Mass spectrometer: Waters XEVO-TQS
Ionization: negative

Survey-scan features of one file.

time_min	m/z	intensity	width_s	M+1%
7.57	288.471	8.4e6	11	-
7.57	309.597	8.3e6	16	-
7.57	276.500	8.3e6	11	-
7.57	134.951	8.3e6	11	-
7.57	88.982	8.2e6	13	-
7.57	89.110	8.1e6	13	-
7.57	135.015	7.9e6	11	-
7.57	310.109	7.8e6	11	-
7.57	276.948	7.8e6	11	-
7.57	290.904	7.7e6	13	-
7.57	89.174	7.6e6	11	-
7.57	288.599	7.1e6	11	-
7.57	288.407	7.1e6	11	-
7.57	276.628	7.1e6	11	-
7.57	277.012	7.1e6	11	-
7.57	277.204	7.1e6	11	-
7.57	277.076	7.0e6	11	-
7.57	135.079	7.0e6	11	-
7.57	310.365	6.9e6	11	-
7.57	289.240	6.8e6	13	-
7.57	310.813	6.7e6	11	-
7.57	310.173	6.6e6	11	-
7.57	276.692	6.5e6	11	-
7.57	276.756	6.5e6	11	-
7.57	277.140	6.5e6	11	-
7.57	276.564	6.4e6	11	-
7.57	276.884	6.3e6	11	-
7.57	89.046	6.2e6	16	-
7.57	135.207	6.2e6	11	-
7.57	289.304	6.1e6	11	-
7.57	291.288	5.8e6	11	-
7.57	311.262	5.0e6	18	-
7.57	311.198	4.9e6	13	-
7.57	115.424	4.9e6	11	-
7.57	135.143	4.9e6	11	-
7.57	277.268	4.6e6	11	-
7.57	386.608	4.3e6	11	-
7.57	134.503	4.3e6	11	-
7.57	310.301	4.1e6	13	-
7.57	289.368	3.3e6	13	-
7.57	174.965	3.2e6	13	-
7.57	116.128	3.0e6	16	-
7.57	288.343	2.9e6	13	-
7.57	116.064	2.5e6	16	-
7.57	351.144	2.2e6	13	-
7.57	428.729	2.0e6	11	-
7.57	428.601	1.9e6	11	-
7.57	115.808	1.8e6	18	-
7.57	387.312	1.8e6	11	-
7.57	132.134	1.4e6	11	-
7.57	386.288	1.1e6	13	-
7.62	478.147	1.1e6	18	-
7.66	283.606	2.0e6	40	-
7.66	283.542	1.9e6	116	-
7.70	94.616	2.1e6	24	-
7.70	449.981	1.5e6	24	-
7.70	141.161	1.3e6	16	-
7.70	253.390	1.2e6	32	-
7.75	332.003	4.5e6	13	-
7.75	332.195	3.0e6	8	-
7.75	331.939	2.9e6	13	-
7.75	332.131	2.9e6	24	-
7.75	331.619	2.7e6	26	-
7.75	331.427	2.2e6	34	-
7.75	332.259	2.1e6	16	-
7.75	331.875	2.1e6	24	-
7.75	255.566	1.9e6	29	-
7.79	331.811	3.4e6	16	-
7.79	140.969	1.9e6	26	-
7.79	141.097	1.6e6	40	-
7.84	331.683	3.0e6	26	-
7.84	164.593	2.4e6	26	-
7.84	331.555	2.1e6	26	-
7.84	450.237	1.5e6	18	-
7.84	332.323	1.4e6	18	-
7.84	450.045	1.4e6	50	-
7.84	331.363	1.3e6	29	-
7.84	450.622	1.2e6	40	-
7.88	331.491	2.9e6	18	-
7.88	256.462	2.6e6	21	-
7.88	95.320	2.2e6	18	-
7.88	120.674	2.0e6	21	-
7.88	141.225	1.8e6	24	-
7.88	62.027	1.7e6	18	-
7.88	120.738	1.5e6	18	-
7.88	478.083	1.5e6	18	-
7.88	61.771	1.3e6	21	-
7.88	118.817	1.2e6	24	-
7.88	119.265	1.0e6	21	-
7.92	174.965	1.0e7	29	-
7.92	175.029	9.8e6	26	-
7.92	174.645	9.6e6	34	-
7.92	174.517	8.8e6	34	-
7.92	175.157	6.1e6	8	-
7.92	256.783	4.9e6	16	-
7.92	217.027	4.6e6	13	-
7.92	257.103	4.6e6	18	-
7.92	256.655	4.0e6	13	-
7.92	256.590	3.2e6	18	-
7.92	256.526	3.0e6	8	-
7.92	252.941	2.8e6	24	-
7.92	252.813	2.7e6	8	-
7.92	253.069	2.4e6	55	-
7.92	256.398	1.9e6	18	-
7.92	140.841	1.7e6	26	-
7.92	450.558	1.7e6	21	-
7.92	118.881	1.6e6	24	-
7.92	121.186	1.4e6	24	-
7.92	119.009	1.4e6	16	-
7.92	253.197	1.3e6	18	-
7.92	140.649	1.2e6	18	-
7.97	217.091	5.6e6	21	-
7.97	216.835	5.2e6	21	-
7.97	216.514	2.7e6	34	-
7.97	232.839	2.1e6	16	-
7.97	118.689	1.9e6	11	-
7.97	118.945	1.6e6	21	-
7.97	450.173	1.5e6	24	-
7.97	140.713	1.4e6	26	-
7.97	156.783	1.3e6	24	-
8.01	189.946	1.2e7	13	-
8.01	190.202	1.1e7	11	-
8.01	190.010	1.1e7	16	-
8.01	189.882	1.1e7	11	-
8.01	172.788	3.3e6	16	-
8.01	314.398	3.3e6	21	-
8.01	173.044	2.9e6	13	-
8.01	172.596	2.4e6	11	-
8.01	173.172	2.1e6	21	-
8.01	154.926	1.7e6	16	-
8.01	121.058	1.6e6	24	-
8.01	154.670	1.6e6	29	-
8.01	120.802	1.5e6	18	-
8.01	255.630	1.2e6	21	-
8.01	118.753	1.2e6	24	-
8.01	179.382	1.0e6	21	-
8.06	190.138	1.1e7	11	-
8.06	165.170	4.4e6	18	-
8.06	230.919	4.3e6	24	-
8.06	165.106	4.0e6	18	-
8.06	315.231	1.7e6	26	-
8.06	62.091	1.5e6	11	-
8.06	356.969	1.5e6	24	-
8.10	195.004	1.2e7	16	-
8.10	195.132	1.2e7	16	-
8.10	254.926	1.2e7	18	-
8.10	194.427	9.5e6	16	-
8.10	195.196	9.2e6	16	-
8.10	194.491	7.6e6	18	-
8.10	255.054	7.2e6	34	-
8.10	254.862	7.1e6	24	-
8.10	254.734	6.8e6	16	-
8.10	278.741	6.6e6	13	-
8.10	195.260	6.6e6	16	-
8.10	278.549	6.5e6	8	-
8.10	254.670	5.7e6	21	-
8.10	255.182	5.7e6	40	-
8.10	255.310	5.3e6	18	-
8.10	278.805	5.3e6	16	-
8.10	254.478	4.8e6	18	-
8.10	315.039	4.6e6	13	-
8.10	314.654	4.3e6	16	-
8.10	195.324	3.9e6	24	-
8.10	175.285	3.2e6	40	-
8.10	314.526	2.9e6	29	-
8.10	314.975	2.8e6	34	-
8.10	314.910	2.7e6	29	-
8.10	315.103	2.7e6	26	-
8.10	314.590	2.5e6	18	-
8.10	158.511	2.1e6	21	-
8.14	114.464	1.2e7	13	-
8.14	174.901	9.1e6	26	-
8.14	115.360	8.5e6	13	-
8.14	254.798	7.2e6	16	-
8.14	254.990	6.0e6	24	-
8.14	175.093	5.7e6	47	-
8.14	174.325	5.0e6	24	-
8.14	254.606	5.0e6	13	-
8.14	217.347	4.6e6	13	-
8.14	114.400	4.2e6	18	-
8.14	314.847	3.8e6	26	-
8.14	175.221	3.7e6	47	-
8.14	254.414	2.9e6	18	-
8.14	238.985	2.3e6	21	-
8.14	238.665	2.0e6	16	-
8.19	174.837	9.0e6	18	-
8.19	238.921	2.8e6	11	-
8.19	238.857	2.6e6	8	-
8.19	239.049	2.3e6	21	-
8.19	238.793	2.1e6	26	-
8.19	355.817	2.0e6	13	-
8.23	178.550	2.3e6	47	-
8.28	116.961	7.4e6	11	-
8.28	117.025	7.3e6	11	-
8.28	116.769	7.2e6	11	-
8.28	116.704	6.2e6	11	-
8.28	117.281	3.9e6	11	-
8.28	116.512	3.8e6	13	-
8.28	210.881	3.7e6	32	-
8.28	150.829	3.3e6	24	-
8.32	116.897	7.1e6	13	-
8.32	117.217	6.2e6	11	-
8.32	117.089	5.3e6	13	-
8.32	117.153	4.7e6	13	-
8.32	151.149	2.2e6	42	-
8.32	252.749	1.8e6	13	-
8.32	234.568	1.6e6	32	-
8.32	150.701	1.6e6	13	-
8.32	235.080	1.1e6	18	-
8.36	196.348	9.3e6	13	-
8.36	198.781	7.2e6	13	-
8.36	198.973	7.0e6	13	-
8.36	211.073	3.9e6	26	-
8.36	198.141	3.8e6	11	-
8.36	252.877	2.3e6	13	-
8.41	211.201	5.2e6	11	-
8.41	466.817	4.4e6	13	-
8.41	467.009	3.3e6	16	-
8.41	211.329	3.0e6	29	-
8.41	466.497	2.8e6	8	-
8.41	467.073	2.8e6	16	-
8.41	210.497	2.6e6	16	-
8.41	466.689	2.4e6	37	-
8.41	466.881	2.4e6	21	-
8.41	466.561	2.4e6	26	-
8.41	132.390	2.3e6	53	-
8.41	154.734	2.3e6	26	-
8.41	232.711	2.3e6	40	-
8.41	466.945	2.2e6	34	-
8.41	467.201	2.1e6	16	-
8.41	234.824	1.8e6	42	-
8.41	172.084	1.4e6	18	-
8.41	253.261	1.4e6	24	-
8.41	234.760	1.3e6	18	-
8.41	234.376	1.3e6	16	-
8.41	77.009	1.1e6	16	-
8.45	190.842	9.6e6	13	-
8.45	191.034	9.5e6	32	-
8.45	190.714	8.3e6	13	-
8.45	191.162	8.1e6	13	-
8.45	190.074	7.9e6	16	-
8.45	189.690	7.5e6	11	-
8.45	190.650	7.4e6	24	-
8.45	189.818	7.1e6	13	-
8.45	189.754	6.2e6	13	-
8.45	191.290	5.8e6	16	-
8.45	219.011	5.8e6	21	-
8.45	190.266	5.7e6	24	-
8.45	190.330	5.6e6	26	-
8.45	189.562	5.2e6	26	-
8.45	211.265	4.2e6	13	-
8.45	210.817	4.0e6	29	-
8.45	210.753	3.8e6	13	-
8.45	191.354	3.5e6	32	-
8.45	211.137	3.2e6	34	-
8.45	210.561	2.9e6	37	-
8.45	210.689	2.9e6	29	-
8.45	210.625	2.5e6	42	-
8.45	234.696	2.2e6	29	-
8.45	234.632	2.2e6	42	-
8.45	233.031	2.1e6	13	-
8.45	253.005	1.7e6	47	-
8.45	111.134	1.7e6	37	-
8.50	190.778	9.9e6	13	-
8.50	191.098	9.5e6	29	-
8.50	190.586	8.1e6	13	-
8.50	190.522	7.7e6	13	-
8.50	190.394	7.6e6	11	-
8.50	296.922	6.8e6	16	-
8.50	189.626	5.8e6	16	-
8.50	296.986	5.6e6	16	-
8.50	297.114	4.7e6	11	-
8.50	190.458	4.7e6	29	-
8.50	211.009	3.7e6	29	-
8.50	296.538	3.6e6	21	-
8.50	189.498	3.4e6	32	-
8.50	210.945	3.1e6	34	-
8.50	296.730	3.0e6	13	-
8.50	120.930	2.5e6	55	-
8.50	294.809	1.5e6	21	-
8.50	478.019	1.1e6	16	-
8.54	191.226	7.1e6	42	-
8.54	103.003	1.8e6	11	-
8.54	235.208	1.4e6	37	-
8.54	155.246	1.4e6	24	-
8.58	249.228	1.2e7	13	-
8.58	148.972	9.2e6	16	-
8.58	115.104	8.9e6	13	-
8.58	148.780	8.5e6	13	-
8.58	149.036	8.5e6	16	-
8.58	114.912	8.5e6	11	-
8.58	114.848	8.3e6	13	-
8.58	114.784	7.9e6	11	-
8.58	267.089	7.9e6	11	-
8.58	148.844	7.8e6	16	-
8.58	149.164	7.0e6	13	-
8.58	114.976	6.9e6	13	-
8.58	148.588	6.1e6	18	-
8.58	114.656	6.0e6	11	-
8.58	148.652	5.6e6	13	-
8.58	149.292	5.5e6	11	-
8.58	114.528	5.2e6	13	-
8.58	115.232	5.1e6	13	-
8.58	114.592	4.5e6	11	-
8.58	115.296	4.4e6	16	-
8.58	114.464	2.7e6	8	-
8.58	140.905	2.2e6	24	-
8.63	148.908	1.2e7	21	-
8.63	149.100	9.1e6	16	-
8.63	148.716	7.0e6	16	-
8.63	149.228	6.2e6	13	-
8.63	115.168	5.9e6	13	-
8.63	114.720	5.5e6	13	-
8.63	148.524	5.4e6	13	-
8.63	255.246	4.8e6	66	-
8.63	148.460	3.8e6	13	-
8.63	189.434	1.9e6	18	-
8.63	110.750	1.5e6	18	-
8.67	165.106	3.3e6	47	-
8.67	164.593	2.7e6	40	-
8.67	232.647	2.7e6	37	-
8.67	233.160	2.4e6	37	-
8.67	216.899	1.4e6	26	-
8.67	252.813	1.4e6	45	-
8.71	191.162	9.4e6	13	-
8.71	237.257	4.2e6	13	-
8.71	164.978	3.8e6	55	-
8.71	191.418	3.8e6	13	-
8.71	232.967	3.1e6	13	-
8.71	237.321	2.0e6	26	-
8.71	120.994	2.0e6	45	-
8.71	195.196	1.9e6	11	-
8.71	294.745	1.7e6	16	-
8.71	150.893	1.6e6	18	-
8.71	137.064	1.4e6	26	-
8.71	235.144	1.3e6	34	-
8.71	294.489	1.1e6	21	-
8.76	165.042	4.7e6	29	-
8.76	164.850	3.8e6	40	-
8.76	120.738	2.8e6	42	-
8.76	120.802	2.0e6	50	-
8.76	217.219	1.6e6	13	-
8.76	121.250	1.6e6	42	-
8.76	184.888	1.6e6	32	-
8.76	120.866	1.5e6	55	-
8.76	314.847	9.0e5	21	-
8.80	164.722	4.1e6	55	-
8.80	165.234	3.7e6	37	-
8.80	233.096	2.1e6	34	-
8.80	154.606	2.0e6	55	-
8.80	120.546	1.5e6	50	-
8.85	184.632	1.6e6	18	-
8.85	60.043	8.0e5	13	-
8.89	164.786	4.7e6	55	-
8.89	121.122	2.4e6	24	-
8.89	208.704	2.1e6	13	-
8.93	194.684	3.2e6	37	-
8.93	58.442	3.0e6	53	-
8.93	208.768	2.0e6	40	-
8.93	165.362	1.6e6	58	-
8.98	165.298	3.0e6	21	-
8.98	164.465	2.0e6	55	-
8.98	208.832	1.9e6	40	-
8.98	325.025	1.3e6	18	-
8.98	338.853	1.1e6	21	-
9.02	164.914	4.6e6	45	-
9.02	164.529	2.6e6	37	-
9.02	211.265	1.3e6	24	-
9.02	137.000	1.0e6	32	-
9.02	134.823	8.5e5	21	-
9.07	172.788	4.2e6	32	-
9.07	164.658	3.3e6	63	-
9.07	232.839	2.3e6	69	-
9.07	116.576	1.6e6	18	-
9.07	154.478	1.3e6	58	-
9.07	292.825	1.0e6	29	-
9.07	293.273	9.9e5	24	-
9.07	128.165	9.0e5	16	-
9.11	173.044	4.2e6	58	-
9.11	141.225	2.3e6	13	-
9.11	120.674	1.2e6	37	-
9.11	477.763	1.0e6	24	-
9.11	256.270	8.4e5	16	-
9.15	172.532	3.3e6	29	-
9.15	498.567	1.3e6	16	-
9.15	197.244	1.3e6	21	-
9.15	164.401	1.2e6	26	-
9.15	116.512	1.0e6	24	-
9.15	121.314	1.0e6	21	-
9.20	195.196	1.9e6	37	-
9.20	253.069	1.9e6	18	-
9.20	232.519	1.6e6	18	-
9.20	210.561	1.4e6	21	-
9.20	252.813	1.4e6	29	-
9.20	209.024	1.4e6	40	-
9.20	198.781	8.8e5	18	-
9.24	195.004	3.3e6	16	-
9.24	208.960	2.7e6	34	-
9.24	209.088	2.1e6	40	-
9.24	286.551	1.5e6	26	-
